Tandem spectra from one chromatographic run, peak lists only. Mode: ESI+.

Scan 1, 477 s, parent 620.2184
132.043 58
133.092 58
166.092 68
178.943 54
236.145 59
295.264 52
330.254 58
336.077 53
337.184 67
427.293 52
506.228 54
545.365 53
557.422 57
586.334 74
617.435 99
617.929 57
618.384 100
618.456 85

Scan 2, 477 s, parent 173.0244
103.054 40
116.970 40
118.071 44
130.074 36
145.065 46
154.067 39
155.077 20
157.087 34
159.094 100
160.102 62

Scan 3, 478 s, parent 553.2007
115.112 23
199.131 22
210.041 27
222.782 27
254.246 26
279.146 23
283.264 25
298.357 29
420.026 25
546.622 33
550.547 42
550.624 63
550.695 25
551.064 30
551.343 35
551.466 23
551.498 41
551.634 100

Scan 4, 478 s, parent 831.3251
124.053 32
215.070 25
249.111 32
260.164 27
277.099 58
290.912 33
295.115 59
300.157 25
316.149 35
352.177 36
375.165 31
544.278 25
608.354 28
658.431 65
769.530 26
770.552 31
828.560 100
829.562 49

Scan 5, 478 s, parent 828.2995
288.151 81
305.153 60
306.165 91
330.167 57
334.160 66
374.157 96
389.873 57
477.321 62
656.415 80
658.432 100
710.533 60
716.419 70
719.436 95
768.536 61
769.546 67
770.551 62
804.868 61
825.579 66

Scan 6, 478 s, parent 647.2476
121.015 25
133.098 11
137.005 14
153.056 10
172.135 12
193.052 11
211.060 14
213.076 14
223.100 12
226.945 12
397.165 11
423.198 34
425.212 10
535.322 100
536.321 35
537.331 36
538.344 10
645.461 16

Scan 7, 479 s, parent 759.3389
311.072 19
347.865 21
357.147 20
405.199 19
423.201 43
424.219 43
452.304 25
518.325 23
532.690 20
535.323 52
536.323 52
539.385 24
647.450 100
648.304 21
648.460 57
728.467 24
750.805 23
757.057 24

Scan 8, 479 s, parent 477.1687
116.051 39
132.984 53
137.136 44
152.844 35
153.051 49
172.116 100
184.895 53
238.143 43
253.067 38
305.163 49
331.198 61
366.193 40
367.188 49
413.391 39
417.301 37
474.338 49
475.309 56
475.355 40

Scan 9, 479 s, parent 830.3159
249.109 43
287.143 42
295.117 62
314.144 33
334.156 52
498.280 35
545.300 42
580.415 36
656.405 38
657.419 45
658.409 48
701.603 35
716.445 44
768.528 79
769.546 48
770.560 44
773.509 38
828.558 100

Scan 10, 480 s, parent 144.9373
103.951 27
105.947 49
121.967 35
123.963 42
131.054 26
131.919 49
131.960 52
132.081 40
133.960 100

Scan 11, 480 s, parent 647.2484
122.070 19
123.008 21
137.010 18
139.082 22
151.036 20
195.066 26
214.078 28
392.310 21
535.319 100
536.321 31
537.327 31
562.371 19
576.396 32
576.880 20
589.441 21
591.371 22
644.494 21
645.472 20

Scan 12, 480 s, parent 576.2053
114.034 62
129.988 44
202.056 48
240.953 54
313.110 44
331.061 52
353.246 46
371.154 45
381.854 60
457.283 49
465.924 47
519.220 100
536.255 55
542.329 66
569.311 46
573.319 49
573.435 60
574.387 48

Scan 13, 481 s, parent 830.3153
148.115 31
206.122 28
214.154 40
226.952 42
242.184 32
284.831 28
288.155 49
295.113 46
334.159 31
356.155 31
598.403 35
643.403 29
656.402 29
759.594 31
769.533 36
827.489 34
827.588 33
828.549 100

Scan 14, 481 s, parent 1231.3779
217.176 21
265.967 20
292.976 22
387.785 19
556.778 19
692.130 19
1117.610 26
1118.614 28
1118.701 20
1119.636 34
1120.689 21
1121.659 23
1156.675 21
1157.688 100
1158.690 54
1159.698 55
1160.642 23
1213.755 22

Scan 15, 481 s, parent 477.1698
97.066 47
116.064 71
125.066 47
135.002 87
135.043 77
137.003 60
153.053 75
171.064 100
172.112 47
186.888 58
258.177 61
287.038 49
328.181 60
366.189 58
417.294 47
457.329 59
474.361 55
475.367 56

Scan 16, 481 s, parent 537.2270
116.053 82
117.089 94
133.067 100
197.967 65
221.972 90
247.049 92
284.297 71
318.781 73
319.791 73
371.184 63
407.745 71
426.228 88
459.354 78
465.856 65
471.336 71
513.617 69
534.362 88
535.445 76

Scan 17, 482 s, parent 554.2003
144.079 84
199.088 63
293.883 68
296.331 65
298.345 100
329.235 68
331.166 77
413.302 68
416.273 74
522.382 69
523.406 69
547.351 66
550.644 92
551.355 81
551.632 100
552.148 73
552.312 74
552.607 74

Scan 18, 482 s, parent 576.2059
107.968 62
117.061 49
177.119 45
221.056 47
224.186 42
232.896 51
242.125 46
251.158 45
273.169 42
287.150 50
345.187 50
446.066 42
523.219 43
547.332 47
573.375 59
573.430 100
573.818 42
574.432 51

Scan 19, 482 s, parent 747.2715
177.088 52
205.088 53
223.093 28
226.956 22
233.083 41
251.091 100
270.101 23
317.175 45
463.233 48
521.304 20
631.399 21
687.481 20
688.507 23
709.378 35
710.374 22
744.541 36
745.015 20
745.530 35

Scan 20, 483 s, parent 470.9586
99.017 13
116.053 61
121.138 16
128.143 28
166.204 19
172.114 100
174.115 15
184.886 13
194.982 14
197.981 15
242.054 16
267.893 16
268.026 15
274.315 14
284.032 19
286.038 18
287.052 14
311.306 19

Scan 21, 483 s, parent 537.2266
129.989 70
158.968 66
185.886 46
222.064 58
236.081 46
257.260 50
262.219 51
318.788 53
319.781 66
322.016 58
334.154 50
371.156 51
495.264 68
532.860 58
533.869 100
534.336 54
534.465 62
535.327 55

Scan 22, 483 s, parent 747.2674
112.954 28
131.084 36
177.084 26
187.077 27
205.086 83
251.089 100
252.096 35
269.101 48
309.154 27
351.114 32
403.214 37
491.334 26
576.357 30
687.474 44
688.503 30
709.386 37
744.542 30
745.479 29

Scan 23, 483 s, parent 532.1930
107.966 71
134.065 67
142.941 73
161.021 71
171.102 74
186.891 57
219.175 60
226.948 93
264.117 66
330.240 83
333.983 93
369.266 61
377.202 61
400.703 66
463.347 59
489.192 64
529.264 71
529.406 100

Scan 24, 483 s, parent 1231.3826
218.919 18
238.749 14
243.956 13
302.216 14
430.909 13
562.494 16
885.491 17
1117.612 16
1118.613 21
1119.605 15
1120.628 16
1130.708 16
1157.694 100
1158.688 41
1159.692 21
1160.705 23
1175.702 16
1176.714 14

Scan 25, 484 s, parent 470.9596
116.053 47
117.054 11
118.047 13
122.903 11
129.990 12
153.063 11
165.807 11
172.115 100
173.120 19
179.010 13
182.114 11
200.867 11
204.090 13
208.081 12
227.206 11
241.975 13
329.249 11
361.189 14

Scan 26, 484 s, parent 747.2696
159.079 24
161.094 32
191.105 17
205.087 80
233.076 22
251.090 100
252.078 22
490.051 17
515.339 21
575.341 32
576.367 19
635.371 17
687.485 24
688.495 17
709.400 26
710.398 20
744.836 17
745.547 23

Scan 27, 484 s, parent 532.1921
115.073 49
156.951 49
158.966 100
189.872 41
213.011 42
227.026 52
229.001 40
240.160 41
252.877 40
287.160 48
338.109 44
444.118 44
459.085 42
495.306 64
497.330 40
529.413 40
530.382 37
530.483 42

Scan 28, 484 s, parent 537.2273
124.086 65
128.951 41
170.860 48
173.121 42
179.977 59
184.893 67
241.095 37
369.205 40
371.177 57
408.779 40
414.699 49
495.298 100
496.296 76
501.333 44
516.277 44
517.938 65
535.330 49
535.362 50

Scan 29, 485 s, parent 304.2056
159.796 27
198.210 31
212.235 100
213.243 52
244.108 16
263.158 30
276.168 20
288.156 32

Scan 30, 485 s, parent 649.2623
96.921 21
149.064 44
179.863 28
182.892 27
185.081 22
193.050 40
195.069 22
213.078 70
253.064 20
305.167 22
311.077 20
423.196 36
477.319 23
535.317 56
589.452 22
590.445 33
598.381 21
647.446 100

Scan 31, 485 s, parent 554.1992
142.939 51
148.981 53
155.067 71
200.859 54
213.177 45
299.337 46
369.912 55
391.285 64
411.310 47
501.404 61
510.351 49
542.631 49
550.686 45
551.344 53
551.628 96
552.360 46
552.527 47
552.644 100

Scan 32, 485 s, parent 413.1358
120.043 30
121.098 33
132.950 31
181.010 40
183.038 39
189.014 37
191.229 33
223.106 36
254.983 38
275.870 27
290.109 36
301.137 100
304.170 37
310.243 36
313.199 37
398.209 33
410.189 27
411.322 35

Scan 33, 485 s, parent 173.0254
115.060 28
130.067 27
140.067 33
142.069 29
144.081 34
145.075 36
146.083 26
156.092 33
157.083 40
158.088 31
159.094 44
160.099 100
161.924 12

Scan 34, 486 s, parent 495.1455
108.084 63
128.028 73
172.132 80
177.874 65
203.942 57
226.945 60
226.999 70
242.854 72
296.976 60
307.815 58
413.209 80
427.861 92
436.870 85
481.043 83
489.879 58
491.347 83
493.248 78
493.331 100

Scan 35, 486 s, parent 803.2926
107.972 3
172.005 3
173.157 3
185.092 3
189.018 12
190.011 3
226.936 3
226.957 3
301.140 16
302.146 7
372.870 3
413.265 100
413.324 3
414.268 33
415.185 5
415.273 7
734.567 4
735.517 3

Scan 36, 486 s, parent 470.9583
116.053 53
117.052 12
129.145 9
129.986 12
148.979 10
161.016 10
172.116 100
184.890 11
249.066 22
252.883 10
255.985 11
286.032 15
305.138 20
307.145 10
352.129 10
361.192 25
381.097 9
393.138 9

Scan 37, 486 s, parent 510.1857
105.982 44
116.058 50
122.097 100
123.094 51
124.082 40
156.946 51
171.009 40
177.116 48
205.018 48
282.277 46
333.194 51
391.195 45
414.259 44
491.290 47
501.988 39
507.330 57
508.336 84
508.461 44

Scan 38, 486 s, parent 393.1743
107.964 8
116.867 9
117.946 4
121.028 11
125.949 7
135.003 7
149.023 100
150.025 18
150.052 7
151.026 7
151.842 5
167.034 7
184.881 7
236.103 6
277.154 6
301.186 6
328.026 4
390.274 4

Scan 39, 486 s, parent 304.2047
98.067 56
98.118 49
110.885 61
153.998 36
170.884 5
180.969 41
211.116 37
212.240 100
213.229 30
214.979 56
245.266 53
254.290 44
277.131 27

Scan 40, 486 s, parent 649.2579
121.064 35
149.061 32
213.081 86
226.947 61
288.041 31
327.165 32
385.984 35
387.715 31
424.189 50
426.323 32
523.985 36
535.324 63
537.345 51
589.448 100
590.444 57
629.386 32
639.014 32
647.450 97

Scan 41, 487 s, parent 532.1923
123.115 23
141.139 34
145.960 22
156.956 22
252.975 21
285.039 25
321.167 21
381.054 26
386.317 22
461.233 23
482.389 35
487.319 27
495.294 100
496.279 26
529.322 31
529.383 37
530.319 26
530.424 27

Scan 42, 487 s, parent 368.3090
101.069 71
110.107 57
177.074 67
184.891 29
193.094 45
229.100 26
249.153 55
250.030 70
255.304 25
273.150 45
296.290 39
309.851 59
322.177 51
324.335 100
338.186 39
351.282 37
352.155 37

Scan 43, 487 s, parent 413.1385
118.051 48
125.068 36
137.008 39
186.057 43
189.012 58
226.942 48
228.167 45
241.088 44
252.902 61
257.960 34
274.180 50
283.268 50
283.925 37
289.028 41
301.137 100
302.139 55
371.149 58
371.163 37

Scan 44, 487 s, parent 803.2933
115.018 6
121.037 8
171.003 10
189.020 6
226.959 9
301.141 23
314.920 7
362.922 7
401.716 8
413.262 100
414.084 6
414.268 32
415.282 7
431.267 8
435.262 6
670.067 6
800.988 6
801.504 9

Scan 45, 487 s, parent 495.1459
156.944 84
226.948 43
230.872 54
252.874 72
295.219 70
299.179 64
317.096 72
318.789 45
336.797 49
343.130 49
354.107 61
357.142 61
381.812 64
438.319 48
485.287 73
492.385 70
492.539 81
493.312 100

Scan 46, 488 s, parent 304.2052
149.942 26
158.962 38
175.003 24
188.096 4
212.240 100
213.241 36
251.004 32
287.161 27
301.134 33

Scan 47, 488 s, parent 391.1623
104.142 8
110.862 10
119.083 10
121.024 14
132.118 10
149.023 100
150.029 25
154.124 14
184.889 12
184.989 7
209.076 15
211.993 7
228.937 11
254.983 9
279.163 14
288.988 8
389.190 11
389.327 8

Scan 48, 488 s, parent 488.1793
113.007 45
128.953 38
129.990 99
131.089 41
150.023 45
158.980 46
173.100 46
184.897 48
220.164 38
249.066 45
272.808 36
304.153 37
306.124 36
391.179 37
401.281 41
414.258 44
485.346 100
486.384 69

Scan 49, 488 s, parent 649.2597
125.022 23
149.056 23
152.999 24
177.047 23
195.069 58
213.073 23
226.951 33
227.023 24
227.107 22
279.146 24
319.197 27
424.202 26
535.317 34
536.322 28
589.466 23
603.401 26
612.381 23
647.448 100

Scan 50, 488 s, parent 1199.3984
158.965 49
219.177 100
226.952 78
229.046 55
239.103 51
314.027 55
349.687 52
416.197 60
471.242 53
621.323 53
675.352 68
786.377 54
899.577 72
921.572 85
922.600 64
1081.705 54
1138.678 54
1164.600 69

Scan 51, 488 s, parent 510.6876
107.074 59
123.099 88
136.080 86
142.934 86
156.139 59
172.109 75
203.996 71
240.184 55
261.134 100
318.785 93
355.832 64
356.031 73
381.812 55
469.342 68
496.381 71
502.015 79
508.340 57
508.569 71

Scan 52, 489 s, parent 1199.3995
158.960 31
219.178 100
220.174 44
224.997 39
228.946 39
259.163 34
294.942 35
371.161 42
453.211 34
703.440 41
719.883 32
731.307 33
742.762 34
921.045 37
921.568 53
921.601 36
922.574 53
1180.923 46

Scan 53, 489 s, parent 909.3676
144.993 32
226.952 100
247.090 28
250.093 36
260.941 28
264.043 31
319.930 35
333.964 36
347.209 31
369.224 38
488.880 29
551.330 30
572.403 50
747.529 31
753.038 33
785.489 29
835.216 29
843.583 30

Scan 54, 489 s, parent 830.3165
173.147 62
242.147 99
243.142 68
258.273 60
261.151 66
277.107 87
279.163 63
295.116 89
306.169 59
310.152 63
334.165 65
486.270 68
496.305 67
607.338 63
658.427 100
722.438 72
759.573 66
769.541 96

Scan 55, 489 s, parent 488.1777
110.029 67
129.992 63
172.111 67
190.096 53
217.106 67
250.140 95
284.811 67
288.146 49
302.825 88
359.204 44
371.196 54
391.297 60
413.270 100
449.279 77
467.374 63
485.343 98
485.388 72
486.397 63

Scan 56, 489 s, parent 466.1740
108.078 37
133.088 66
160.000 100
163.997 59
171.994 47
181.953 75
228.128 59
232.095 71
248.095 75
253.149 69
381.116 56
385.199 51
385.304 66
391.277 44
401.261 46
463.291 56
464.255 63
464.311 53

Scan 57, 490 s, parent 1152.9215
107.970 15
158.962 14
199.988 15
225.072 14
237.110 15
248.779 15
292.160 15
358.081 19
415.032 17
477.309 14
516.178 17
525.927 18
759.575 38
760.594 17
1047.638 16
1071.583 16
1140.472 15
1151.282 100

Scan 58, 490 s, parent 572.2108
109.067 37
174.130 37
175.117 47
202.118 97
223.162 38
248.124 100
266.135 40
288.128 69
294.946 45
331.217 42
371.156 87
372.163 38
400.227 40
460.265 61
512.365 52
554.335 38
569.341 53
569.863 43

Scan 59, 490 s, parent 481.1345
116.053 76
135.000 54
160.971 78
174.948 100
184.889 68
187.932 18
189.088 92
229.151 54
275.104 40
279.083 66
298.332 30
302.146 88
321.088 86
347.186 54
379.315 60
395.402 50

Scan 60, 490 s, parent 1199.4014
102.062 30
110.998 29
219.174 100
237.064 27
297.113 28
423.516 26
502.188 30
510.892 28
561.753 32
563.225 26
566.831 29
572.174 29
676.372 27
730.305 28
786.337 29
899.611 42
921.566 41
1186.305 35

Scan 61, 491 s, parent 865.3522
107.964 100
116.050 52
151.075 48
158.962 51
208.854 51
229.142 56
271.839 47
284.999 50
289.008 51
325.095 50
411.374 73
458.846 50
461.344 52
471.129 48
483.315 53
526.246 61
528.843 49
532.446 53

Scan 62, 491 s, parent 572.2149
118.064 56
157.091 52
175.109 63
184.886 75
191.072 60
221.112 52
229.175 61
238.147 51
248.130 52
266.140 59
360.348 55
378.223 52
418.261 55
460.270 55
512.370 100
540.319 68
541.347 60
569.395 63

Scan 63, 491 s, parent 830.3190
185.100 49
193.135 61
215.143 80
233.150 55
242.150 49
260.163 69
261.150 64
288.159 63
295.120 95
298.140 49
334.157 61
598.417 57
657.407 71
679.300 56
760.578 59
770.536 100
771.559 66
828.554 87

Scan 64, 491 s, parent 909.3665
171.146 54
207.763 66
226.948 95
250.175 57
292.912 54
311.313 56
322.177 76
371.230 65
395.893 58
413.185 57
430.917 100
451.247 61
465.925 57
479.220 62
498.907 56
523.363 62
523.401 57
573.389 60

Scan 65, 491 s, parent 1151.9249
208.035 40
226.963 51
241.033 41
281.048 44
301.061 51
313.255 43
315.962 54
342.033 45
355.067 100
358.084 44
361.034 63
371.082 52
400.253 41
430.401 42
432.087 42
456.842 55
759.577 65
799.552 45

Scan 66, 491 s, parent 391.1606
95.049 14
121.034 98
132.077 35
149.024 100
158.965 34
184.883 55
211.092 47
248.105 29
248.130 14
296.328 34
312.171 30
342.424 5
363.194 33
389.248 53

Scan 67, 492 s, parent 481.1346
139.115 89
140.147 85
151.967 58
176.111 71
222.111 67
231.177 69
240.126 93
284.284 73
290.193 82
303.924 65
309.333 78
310.096 65
351.233 67
412.307 65
470.529 64
478.275 87
478.423 67
479.285 100

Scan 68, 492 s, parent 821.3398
158.965 73
179.002 75
265.935 78
309.144 84
312.139 73
315.217 84
317.198 93
333.132 75
334.154 76
336.147 73
364.930 85
395.295 80
491.815 93
533.071 84
558.964 85
589.272 87
679.435 100
765.586 82

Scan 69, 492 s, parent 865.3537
158.960 82
202.124 51
207.063 59
217.097 51
226.953 100
285.005 57
299.110 68
309.984 55
311.942 62
320.871 62
355.082 62
387.111 76
409.294 57
471.109 60
861.536 54
862.585 77
863.560 79
863.599 57

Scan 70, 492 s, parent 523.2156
184.893 45
186.889 26
245.042 44
253.913 38
270.318 29
298.346 29
308.158 28
343.362 28
370.211 28
419.203 35
455.255 41
480.297 40
481.284 100
482.291 68
520.723 36
521.282 31
521.400 35
521.582 31

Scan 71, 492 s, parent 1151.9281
130.001 67
142.072 67
207.026 61
253.143 67
300.060 92
328.975 67
351.035 64
355.058 66
371.092 93
373.083 100
415.041 100
430.082 74
522.241 63
664.853 62
854.910 57
883.568 59
1053.592 62
1139.269 67

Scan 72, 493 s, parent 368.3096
113.103 100
135.021 87
184.894 82
185.886 64
189.102 16
217.094 76
218.092 60
237.929 62
241.107 100
249.810 69
255.075 71
268.965 36
284.307 65
325.321 56
328.885 9
337.312 65

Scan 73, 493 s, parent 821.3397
145.965 92
226.942 82
265.951 89
273.913 97
289.204 71
305.105 69
309.980 77
323.172 75
329.246 71
337.856 72
357.253 69
360.862 77
415.279 72
428.862 71
540.435 86
665.274 75
738.396 100
751.089 72

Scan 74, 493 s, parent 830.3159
170.140 65
216.113 70
221.080 58
226.953 60
242.151 92
265.955 92
295.108 93
332.155 65
333.168 69
334.167 59
335.155 67
356.147 63
486.290 73
539.163 57
658.412 100
660.421 64
761.593 58
770.538 63

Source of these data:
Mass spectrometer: maXis
Run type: standard
Material: natural product library compound MLS001075556
Method: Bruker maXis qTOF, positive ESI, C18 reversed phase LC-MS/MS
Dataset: NIH Natural Products Library
